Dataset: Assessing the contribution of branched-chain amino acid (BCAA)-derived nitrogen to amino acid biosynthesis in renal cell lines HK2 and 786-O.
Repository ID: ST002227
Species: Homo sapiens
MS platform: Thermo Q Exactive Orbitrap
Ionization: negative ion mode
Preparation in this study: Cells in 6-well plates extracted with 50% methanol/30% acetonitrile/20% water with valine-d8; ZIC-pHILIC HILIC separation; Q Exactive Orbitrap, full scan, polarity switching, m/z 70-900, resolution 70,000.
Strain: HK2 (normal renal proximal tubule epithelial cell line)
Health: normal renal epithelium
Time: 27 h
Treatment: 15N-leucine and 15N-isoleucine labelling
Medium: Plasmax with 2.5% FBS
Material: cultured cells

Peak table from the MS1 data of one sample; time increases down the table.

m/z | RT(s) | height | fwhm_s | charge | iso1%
105.936 | 77 | 7.5e5 | 88 | - | -
154.947 | 77 | 5.6e5 | 79 | - | -
232.924 | 77 | 5.1e5 | 78 | - | -
196.866 | 77 | 3.3e5 | 81 | - | -
107.934 | 77 | 3.2e5 | 25 | - | -
214.832 | 77 | 2.4e5 | 80 | - | -
224.762 | 77 | 7.3e4 | 67 | - | -
170.996 | 78 | 4.5e5 | 63 | - | -
273.127 | 78 | 2.1e5 | 8 | 2 | 18
80.917 | 78 | 1.4e5 | 21 | - | -
132.867 | 78 | 1.1e5 | 12 | - | -
745.502 | 81 | 4.1e5 | 9 | - | -
465.304 | 81 | 1.0e5 | 6 | - | -
719.486 | 81 | 8.3e4 | 6 | - | -
411.089 | 81 | 6.1e4 | 5 | - | -
421.226 | 82 | 6.3e5 | 9 | 1 | 23
194.868 | 82 | 3.7e5 | 110 | - | -
489.276 | 82 | 2.3e5 | 9 | 1 | 31
732.481 | 82 | 2.3e5 | 7 | 1 | 39
661.438 | 82 | 1.2e5 | 6 | 1 | 55
299.131 | 82 | 1.0e5 | 8 | - | -
534.261 | 82 | 8.7e4 | 6 | - | -
265.147 | 84 | 1.0e6 | 9 | 1 | 12
311.168 | 84 | 7.0e5 | 9 | 1 | 19
325.184 | 84 | 5.2e5 | 9 | 1 | 18
297.152 | 84 | 3.2e5 | 8 | 1 | 18
433.140 | 84 | 3.0e5 | 9 | 1 | 29
339.199 | 84 | 2.0e5 | 9 | - | -
116.934 | 84 | 1.4e5 | 103 | - | -
353.199 | 84 | 1.3e5 | 8 | - | -
388.252 | 84 | 1.3e5 | 12 | - | -
397.225 | 84 | 1.2e5 | 7 | - | -
718.416 | 84 | 1.1e5 | 7 | - | -
511.354 | 84 | 9.7e4 | 8 | - | -
434.236 | 84 | 8.1e4 | 8 | - | -
225.795 | 84 | 6.6e4 | 22 | - | -
628.324 | 84 | 6.2e4 | 17 | - | -
365.341 | 84 | 5.9e4 | 5 | - | -
746.512 | 85 | 1.0e6 | 12 | 1 | 70
722.512 | 85 | 9.8e5 | 12 | 1 | 46
720.496 | 85 | 4.1e5 | 12 | 1 | 43
700.527 | 85 | 4.0e5 | 13 | 1 | 41
740.523 | 85 | 3.8e5 | 13 | 1 | 57
509.287 | 85 | 2.4e5 | 9 | 1 | 36
738.507 | 85 | 2.1e5 | 9 | 1 | 62
328.230 | 85 | 1.4e5 | 9 | - | -
166.040 | 85 | 1.4e5 | 10 | - | -
240.058 | 85 | 1.2e5 | 16 | - | -
291.199 | 85 | 9.7e4 | 9 | - | -
327.232 | 85 | 9.5e4 | 9 | - | -
223.798 | 85 | 9.1e4 | 37 | - | -
341.269 | 85 | 7.1e4 | 8 | - | -
734.412 | 85 | 6.9e4 | 5 | - | -
555.271 | 85 | 6.2e4 | 5 | - | -
355.249 | 85 | 6.2e4 | 6 | - | -
231.175 | 85 | 6.0e4 | 9 | - | -
714.507 | 86 | 8.9e5 | 13 | 1 | 47
716.522 | 86 | 8.5e5 | 14 | 1 | 50
671.416 | 86 | 4.7e5 | 9 | 1 | 43
687.410 | 86 | 3.0e5 | 9 | 1 | 49
688.491 | 86 | 2.8e5 | 12 | 1 | 32
449.135 | 86 | 2.7e5 | 12 | 1 | 27
297.243 | 86 | 2.7e5 | 9 | 1 | 22
698.512 | 86 | 1.6e5 | 14 | - | -
241.217 | 86 | 1.6e5 | 10 | - | -
337.054 | 86 | 1.5e5 | 9 | - | -
354.246 | 86 | 1.4e5 | 10 | - | -
269.248 | 86 | 1.4e5 | 10 | - | -
728.522 | 86 | 1.3e5 | 12 | 1 | 52
669.400 | 86 | 1.3e5 | 6 | - | -
736.491 | 86 | 1.1e5 | 12 | 1 | 42
309.279 | 86 | 9.7e4 | 13 | - | -
686.476 | 86 | 9.4e4 | 14 | - | -
345.228 | 86 | 9.0e4 | 10 | - | -
312.075 | 86 | 8.1e4 | 5 | - | -
279.232 | 86 | 7.3e4 | 9 | - | -
301.201 | 86 | 7.3e4 | 9 | - | -
149.009 | 86 | 7.1e4 | 19 | - | -
727.442 | 86 | 6.8e4 | 10 | - | -
712.491 | 86 | 6.6e4 | 8 | - | -
465.129 | 86 | 6.1e4 | 10 | - | -
277.144 | 88 | 8.7e5 | 8 | 1 | 15
209.085 | 88 | 7.2e5 | 8 | - | -
313.078 | 88 | 6.6e5 | 10 | 1 | 22
227.201 | 88 | 6.5e5 | 9 | 1 | 12
269.131 | 88 | 4.1e5 | 8 | 1 | 18
379.154 | 88 | 3.5e5 | 9 | 1 | 26
599.358 | 88 | 3.2e5 | 12 | 1 | 44
726.543 | 88 | 2.8e5 | 14 | 1 | 49
673.479 | 88 | 2.8e5 | 13 | 1 | 44
299.258 | 88 | 2.5e5 | 9 | 1 | 18
699.494 | 88 | 2.5e5 | 13 | 1 | 50
698.556 | 88 | 2.3e5 | 12 | 1 | 50
271.227 | 88 | 2.1e5 | 10 | - | -
253.217 | 88 | 2.0e5 | 10 | - | -
653.405 | 88 | 2.0e5 | 9 | 1 | 50
284.222 | 88 | 1.7e5 | 8 | - | -
257.175 | 88 | 1.7e5 | 9 | - | -
239.129 | 88 | 1.6e5 | 12 | - | -
313.238 | 88 | 1.6e5 | 12 | - | -
241.086 | 88 | 1.5e5 | 9 | - | -
407.148 | 88 | 1.5e5 | 10 | - | -
373.143 | 88 | 1.4e5 | 18 | - | -
269.211 | 88 | 1.4e5 | 8 | - | -
285.206 | 88 | 1.3e5 | 10 | - | -
241.056 | 88 | 1.2e5 | 16 | - | -
307.155 | 88 | 1.2e5 | 14 | - | -
685.395 | 88 | 1.1e5 | 10 | - | -
672.496 | 88 | 1.1e5 | 9 | - | -
235.121 | 88 | 1.1e5 | 22 | - | -
279.159 | 88 | 1.1e5 | 13 | - | -
447.063 | 88 | 1.1e5 | 9 | - | -
391.154 | 88 | 1.0e5 | 14 | - | -
536.503 | 88 | 1.0e5 | 12 | - | -
457.207 | 88 | 9.8e4 | 10 | - | -
389.138 | 88 | 9.8e4 | 14 | - | -
236.105 | 88 | 9.4e4 | 14 | - | -
341.188 | 88 | 9.2e4 | 10 | - | -
195.138 | 88 | 8.9e4 | 9 | - | -
393.134 | 88 | 8.9e4 | 13 | - | -
325.156 | 88 | 8.8e4 | 18 | - | -
329.233 | 88 | 8.6e4 | 14 | - | -
311.222 | 88 | 8.0e4 | 10 | - | -
303.232 | 88 | 7.9e4 | 12 | - | -
730.536 | 88 | 7.8e4 | 14 | - | -
389.254 | 88 | 7.4e4 | 9 | - | -
311.150 | 88 | 7.2e4 | 5 | - | -
386.139 | 88 | 6.9e4 | 8 | - | -
323.128 | 88 | 6.9e4 | 8 | - | -
283.146 | 88 | 6.3e4 | 5 | - | -
267.232 | 88 | 6.2e4 | 5 | - | -
363.123 | 88 | 5.8e4 | 9 | - | -
269.139 | 89 | 8.4e5 | 8 | 1 | 14
349.144 | 89 | 7.3e5 | 10 | 1 | 27
199.170 | 89 | 5.7e5 | 12 | 1 | 14
125.900 | 89 | 5.4e5 | 26 | - | -
309.170 | 89 | 5.1e5 | 9 | 1 | 17
357.149 | 89 | 5.1e5 | 9 | 1 | 24
420.145 | 89 | 4.1e5 | 12 | 1 | 31
132.867 | 89 | 3.8e5 | 26 | - | -
402.134 | 89 | 3.3e5 | 12 | 1 | 36
374.139 | 89 | 3.1e5 | 10 | 1 | 24
363.160 | 89 | 2.5e5 | 10 | 1 | 30
244.137 | 89 | 2.3e5 | 9 | 1 | 28
277.180 | 89 | 2.1e5 | 9 | - | -
645.449 | 89 | 1.5e5 | 14 | 1 | 39
315.253 | 89 | 1.1e5 | 9 | - | -
418.128 | 89 | 1.1e5 | 13 | - | -
136.863 | 89 | 1.1e5 | 27 | - | -
295.154 | 89 | 8.7e4 | 10 | - | -
311.128 | 89 | 8.6e4 | 12 | - | -
255.123 | 89 | 7.6e4 | 12 | - | -
577.356 | 89 | 7.1e4 | 5 | - | -
325.144 | 89 | 6.6e4 | 6 | - | -
195.069 | 89 | 6.3e4 | 5 | - | -
312.087 | 89 | 6.1e4 | 8 | - | -
295.133 | 90 | 3.4e5 | 8 | - | -
372.160 | 90 | 2.5e5 | 14 | 1 | 31
134.865 | 90 | 2.4e5 | 27 | - | -
127.897 | 90 | 2.3e5 | 27 | - | -
671.464 | 90 | 2.3e5 | 14 | 1 | 36
423.238 | 90 | 2.2e5 | 9 | - | -
298.071 | 90 | 1.6e5 | 12 | - | -
141.923 | 90 | 1.6e5 | 81 | - | -
223.133 | 90 | 1.6e5 | 28 | - | -
314.103 | 90 | 1.4e5 | 9 | - | -
373.044 | 90 | 1.4e5 | 13 | - | -
253.123 | 90 | 1.2e5 | 9 | - | -
378.166 | 90 | 1.1e5 | 12 | - | -
324.290 | 90 | 1.0e5 | 9 | - | -
285.134 | 90 | 1.0e5 | 10 | - | -
599.321 | 90 | 9.8e4 | 12 | - | -
351.123 | 90 | 9.6e4 | 8 | - | -
530.288 | 90 | 9.2e4 | 10 | - | -
241.144 | 90 | 8.6e4 | 23 | - | -
330.171 | 90 | 7.3e4 | 23 | - | -
327.181 | 90 | 6.9e4 | 10 | - | -
390.134 | 90 | 6.5e4 | 8 | - | -
697.480 | 90 | 6.1e4 | 16 | - | -
239.059 | 91 | 1.0e6 | 14 | - | -
528.272 | 91 | 6.9e5 | 9 | 1 | 35
552.272 | 91 | 5.7e5 | 9 | 1 | 30
506.287 | 91 | 4.1e5 | 10 | 1 | 32
425.217 | 91 | 3.8e5 | 10 | 1 | 28
597.303 | 91 | 3.6e5 | 10 | 1 | 35
223.028 | 91 | 3.1e5 | 16 | - | -
554.288 | 91 | 3.0e5 | 9 | 1 | 31
451.150 | 91 | 2.1e5 | 38 | 1 | 36
526.257 | 91 | 2.0e5 | 10 | - | -
209.154 | 91 | 1.7e5 | 9 | - | -
325.165 | 91 | 1.4e5 | 12 | - | -
421.240 | 91 | 1.4e5 | 8 | - | -
282.076 | 91 | 1.3e5 | 10 | - | -
207.138 | 91 | 1.1e5 | 18 | - | -
328.119 | 91 | 9.8e4 | 9 | - | -
522.282 | 91 | 9.6e4 | 9 | - | -
281.118 | 91 | 9.3e4 | 10 | - | -
710.424 | 91 | 9.2e4 | 9 | - | -
504.272 | 91 | 8.7e4 | 8 | - | -
556.304 | 91 | 8.4e4 | 8 | - | -
